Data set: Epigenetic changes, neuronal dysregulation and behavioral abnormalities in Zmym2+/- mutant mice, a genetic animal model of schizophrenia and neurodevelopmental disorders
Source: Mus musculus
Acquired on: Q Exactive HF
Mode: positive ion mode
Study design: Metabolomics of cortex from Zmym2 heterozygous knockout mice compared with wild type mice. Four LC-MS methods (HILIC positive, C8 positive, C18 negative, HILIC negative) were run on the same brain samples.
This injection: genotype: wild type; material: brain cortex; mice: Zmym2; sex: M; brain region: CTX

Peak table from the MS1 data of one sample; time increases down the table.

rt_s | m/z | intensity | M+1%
96 | 686.571 | 6.3e5 | 50
96 | 690.603 | 3.4e5 | 61
96 | 198.185 | 1.6e6 | -
96 | 708.511 | 1.4e6 | 49
96 | 658.541 | 1.3e6 | 42
96 | 634.540 | 1.1e6 | 38
96 | 660.557 | 9.9e5 | 45
96 | 341.305 | 6.1e5 | 24
96 | 313.274 | 3.0e5 | -
96 | 684.556 | 2.8e5 | 46
97 | 536.166 | 1.4e6 | 45
97 | 196.170 | 9.4e5 | -
97 | 615.368 | 2.8e5 | 51
98 | 196.170 | 9.7e5 | -
98 | 123.092 | 3.7e5 | -
99 | 637.305 | 1.5e6 | 38
99 | 682.362 | 1.1e6 | 38
99 | 656.339 | 2.9e5 | -
99 | 198.185 | 1.7e6 | -
101 | 198.186 | 1.7e6 | -
101 | 550.557 | 4.6e5 | 38
101 | 429.373 | 9.5e5 | -
101 | 430.381 | 6.7e5 | 31
102 | 166.098 | 5.3e5 | -
102 | 284.295 | 5.4e5 | 20
103 | 100.076 | 1.9e6 | -
103 | 198.186 | 1.8e6 | -
103 | 163.076 | 1.8e6 | 11
103 | 196.170 | 1.1e6 | -
103 | 114.067 | 8.2e5 | 5
103 | 256.264 | 5.3e5 | 18
103 | 360.181 | 3.9e5 | 20
103 | 388.212 | 3.2e5 | 19
104 | 343.154 | 8.3e5 | 20
104 | 223.989 | 7.7e5 | -
104 | 531.409 | 4.8e5 | 35
105 | 313.274 | 7.1e5 | 19
105 | 339.289 | 6.5e5 | 21
105 | 634.541 | 6.3e5 | -
105 | 612.556 | 6.1e5 | 36
105 | 475.297 | 3.0e5 | 21
105 | 341.305 | 7.8e5 | -
105 | 395.367 | 5.3e5 | 35
105 | 135.117 | 5.3e5 | -
106 | 161.133 | 9.1e5 | -
106 | 175.148 | 6.5e5 | -
106 | 109.101 | 2.8e5 | -
106 | 118.065 | 8.0e5 | -
106 | 105.070 | 6.7e5 | -
106 | 381.352 | 4.9e5 | -
106 | 93.070 | 3.9e5 | -
106 | 179.180 | 3.5e5 | -
106 | 411.362 | 3.1e5 | -
106 | 91.054 | 9.9e5 | -
106 | 383.367 | 5.5e5 | 35
107 | 175.148 | 1.6e6 | 13
107 | 135.117 | 1.5e6 | -
107 | 147.117 | 1.1e6 | 14
107 | 219.211 | 9.5e5 | 18
107 | 109.101 | 8.3e5 | -
107 | 624.502 | 4.9e5 | 43
107 | 245.226 | 3.0e5 | -
107 | 233.226 | 5.6e5 | 22
107 | 100.076 | 1.7e6 | -
108 | 92.336 | 3.0e6 | -
108 | 337.201 | 2.9e6 | 20
108 | 92.337 | 2.8e6 | -
108 | 133.101 | 2.7e6 | 12
108 | 243.211 | 2.2e6 | 21
108 | 189.112 | 1.8e6 | 10
108 | 91.054 | 1.8e6 | 9
108 | 121.102 | 1.5e6 | 12
108 | 507.272 | 1.4e6 | 24
108 | 81.070 | 1.1e6 | 8
108 | 257.226 | 1.1e6 | -
108 | 95.085 | 1.1e6 | -
108 | 203.180 | 1.0e6 | -
108 | 149.133 | 1.0e6 | -
108 | 149.096 | 9.0e5 | 13
108 | 171.102 | 8.7e5 | -
108 | 189.164 | 8.7e5 | 16
108 | 105.070 | 8.5e5 | -
108 | 92.587 | 8.2e5 | -
108 | 92.588 | 7.5e5 | -
108 | 217.195 | 7.1e5 | -
108 | 205.195 | 6.8e5 | 19
108 | 259.242 | 6.7e5 | 22
108 | 285.258 | 6.7e5 | 22
108 | 250.988 | 6.4e5 | -
108 | 229.195 | 6.0e5 | -
108 | 370.365 | 5.8e5 | 26
108 | 107.086 | 5.3e5 | -
108 | 287.273 | 5.3e5 | -
108 | 123.117 | 5.2e5 | -
108 | 313.289 | 5.1e5 | 26
108 | 119.086 | 5.1e5 | -
108 | 523.246 | 4.9e5 | -
108 | 365.320 | 4.3e5 | -
108 | 410.378 | 4.3e5 | 29
108 | 93.070 | 4.3e5 | -
